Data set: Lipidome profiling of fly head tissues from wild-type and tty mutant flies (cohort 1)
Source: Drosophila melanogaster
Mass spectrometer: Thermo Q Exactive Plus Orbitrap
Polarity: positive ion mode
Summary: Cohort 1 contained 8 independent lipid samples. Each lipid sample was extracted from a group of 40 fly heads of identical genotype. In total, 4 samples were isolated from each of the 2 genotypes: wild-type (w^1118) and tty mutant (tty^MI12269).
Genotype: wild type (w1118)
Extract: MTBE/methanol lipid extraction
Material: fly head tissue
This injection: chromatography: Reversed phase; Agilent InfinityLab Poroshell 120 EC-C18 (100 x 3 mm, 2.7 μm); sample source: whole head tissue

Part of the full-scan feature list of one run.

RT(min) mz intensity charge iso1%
14.12 634.541 2.1e6 1 43
14.12 831.695 1.1e6 1 57
14.12 753.559 9.8e5 - -
14.12 720.612 7.0e5 1 30
14.13 768.552 5.9e5 1 60
14.16 752.556 2.5e6 - -
14.16 814.632 2.1e6 - -
14.16 719.608 1.3e6 - -
14.20 584.525 2.1e7 1 40
14.20 772.585 5.7e6 1 50
14.20 758.221 4.1e6 1 70
14.20 598.504 2.8e6 1 42
14.20 549.488 1.3e6 - -
14.20 815.636 9.2e5 - -
14.20 311.258 9.1e5 1 17
14.20 313.274 8.6e5 1 24
14.20 568.567 7.6e5 - -
14.20 567.499 6.4e5 1 45
14.22 550.492 5.8e5 - -
14.28 756.590 1.7e7 1 47
14.28 610.541 1.6e7 1 42
14.28 624.520 5.1e6 1 41
14.28 706.575 1.9e6 1 46
14.28 642.410 6.4e5 - -
14.28 575.504 6.0e5 1 39
14.28 615.496 5.8e5 1 40
14.28 598.541 3.0e6 - -
14.28 698.255 1.7e6 1 57
14.28 565.567 1.1e6 1 38
14.28 339.289 7.7e5 1 24
14.28 419.316 7.7e5 - -
14.35 732.589 3.7e7 1 41
14.35 636.556 6.3e6 1 42
14.35 605.585 2.2e6 1 32
14.35 650.536 2.2e6 - -
14.35 599.544 1.2e6 1 20
14.35 754.573 7.5e5 1 55
14.35 338.342 7.1e5 - -
14.35 612.520 5.9e5 1 47
14.41 832.241 2.2e6 1 75
